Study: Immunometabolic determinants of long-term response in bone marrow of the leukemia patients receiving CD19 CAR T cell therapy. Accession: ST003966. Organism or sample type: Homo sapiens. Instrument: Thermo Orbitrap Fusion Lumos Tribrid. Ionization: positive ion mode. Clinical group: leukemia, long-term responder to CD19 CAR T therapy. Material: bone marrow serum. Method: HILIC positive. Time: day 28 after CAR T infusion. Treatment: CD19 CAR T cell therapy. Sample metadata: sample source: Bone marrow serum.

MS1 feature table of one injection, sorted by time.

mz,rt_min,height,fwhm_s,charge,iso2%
361.2736,0.87,2.4e5,2,-,-
109.0760,0.87,1.7e5,26,-,-
503.1076,0.87,1.6e5,2,-,-
641.5140,0.87,1.5e5,2,-,-
337.2739,0.88,1.8e6,3,1,-
537.3396,0.88,1.7e6,2,1,-
445.3160,0.88,1.5e6,2,1,-
124.0869,0.88,1.5e6,10,-,-
445.1202,0.88,9.2e5,3,1,27
702.2131,0.88,7.2e5,2,1,-
506.3392,0.88,6.3e5,2,-,-
329.1596,0.88,5.4e5,2,-,-
129.0182,0.88,5.4e5,2,-,-
311.2583,0.88,5.2e5,4,-,-
429.0889,0.88,5.2e5,3,-,-
308.0258,0.88,4.8e5,3,-,-
532.3844,0.88,4.6e5,2,-,-
213.1126,0.88,4.5e5,4,-,-
648.5192,0.88,4.1e5,2,-,-
245.0658,0.88,4.0e5,2,-,-
650.5351,0.88,3.4e5,2,-,-
615.4982,0.88,3.1e5,3,-,-
433.2506,0.88,3.0e5,2,-,-
601.5197,0.88,2.5e5,2,-,-
385.2733,0.88,2.5e5,3,-,-
256.3000,0.88,2.4e5,56,-,-
617.5132,0.88,2.3e5,4,-,-
613.4821,0.88,2.2e5,3,-,-
575.5033,0.88,1.7e5,2,-,-
468.3891,0.88,1.6e5,53,-,-
223.0638,0.89,1.6e6,3,-,-
554.1756,0.89,1.4e6,2,1,36
195.1226,0.89,1.3e6,60,-,-
248.0590,0.89,1.3e6,3,-,-
628.1945,0.89,1.2e6,2,1,-
637.3053,0.89,1.1e6,2,1,-
473.3179,0.89,9.6e5,2,-,-
654.3318,0.89,8.8e5,2,-,-
445.1774,0.89,8.1e5,60,-,-
299.0619,0.89,7.4e5,3,-,-
281.0512,0.89,5.6e5,3,-,-
320.7004,0.89,5.5e5,3,-,-
333.2061,0.89,5.0e5,4,-,-
291.2532,0.89,4.4e5,56,-,-
88.0757,0.89,3.4e5,54,-,-
499.3051,0.89,3.4e5,3,-,-
285.2424,0.89,2.6e5,3,-,-
335.2581,0.89,2.2e5,3,-,-
391.2844,0.89,1.8e5,3,-,-
297.0826,0.90,7.1e5,3,-,-
416.3650,0.90,6.8e5,3,-,-
565.4033,0.90,4.8e5,3,-,-
328.1097,0.90,3.6e5,26,-,-
581.3983,0.90,3.2e5,2,-,-
531.2740,0.90,3.2e5,2,-,-
218.1540,0.90,2.9e5,55,-,-
320.9510,0.90,2.2e5,2,-,-
314.2772,0.90,2.1e5,3,-,-
352.3574,0.91,1.8e6,2,-,-
445.3677,0.91,1.6e6,5,-,-
566.4102,0.91,1.2e6,2,1,-
357.2145,0.91,9.8e5,2,2,-
484.2538,0.91,6.3e5,58,1,-
178.2872,0.91,4.2e5,5,-,-
582.4048,0.91,3.0e5,2,-,-
444.3837,0.91,2.6e5,3,-,-
149.0233,0.91,2.4e5,7,-,-
584.4211,0.92,9.4e5,3,-,-
583.4137,0.92,9.4e5,2,-,-
163.0753,0.92,8.7e5,2,-,-
343.2479,0.92,7.8e5,2,-,-
238.1439,0.92,6.3e5,58,-,-
330.2639,0.92,5.5e5,3,-,-
325.2375,0.92,4.0e5,3,-,-
441.3216,0.92,2.6e5,4,-,-
549.4096,0.92,1.8e5,3,-,-
325.2011,0.92,1.6e5,5,-,-
165.0910,0.93,8.6e5,4,-,-
427.3573,0.93,8.1e5,3,-,-
303.2320,0.93,5.5e5,2,-,-
630.6175,0.93,3.8e5,2,-,-
385.3462,0.93,3.6e5,3,-,-
259.1694,0.93,2.7e5,4,-,-
363.1804,0.93,2.0e5,6,-,-
244.1908,0.94,1.5e6,3,-,-
364.1423,0.94,5.2e5,2,-,-
321.2425,0.94,4.4e5,2,-,-
229.1436,0.94,3.6e5,4,-,-
344.2258,0.94,2.9e5,4,-,-
137.0961,0.94,2.5e5,7,-,-
398.2412,0.95,1.6e6,2,-,-
520.5084,0.95,1.4e6,2,-,-
440.3581,0.95,1.2e6,2,-,-
410.3113,0.95,1.1e6,2,-,-
209.1536,0.95,1.1e6,3,-,-
585.4277,0.95,9.6e5,3,-,-
498.3995,0.95,8.7e5,2,-,-
350.3265,0.95,6.5e5,2,-,-
468.3531,0.95,6.4e5,2,-,-
208.1696,0.95,5.1e5,56,-,-
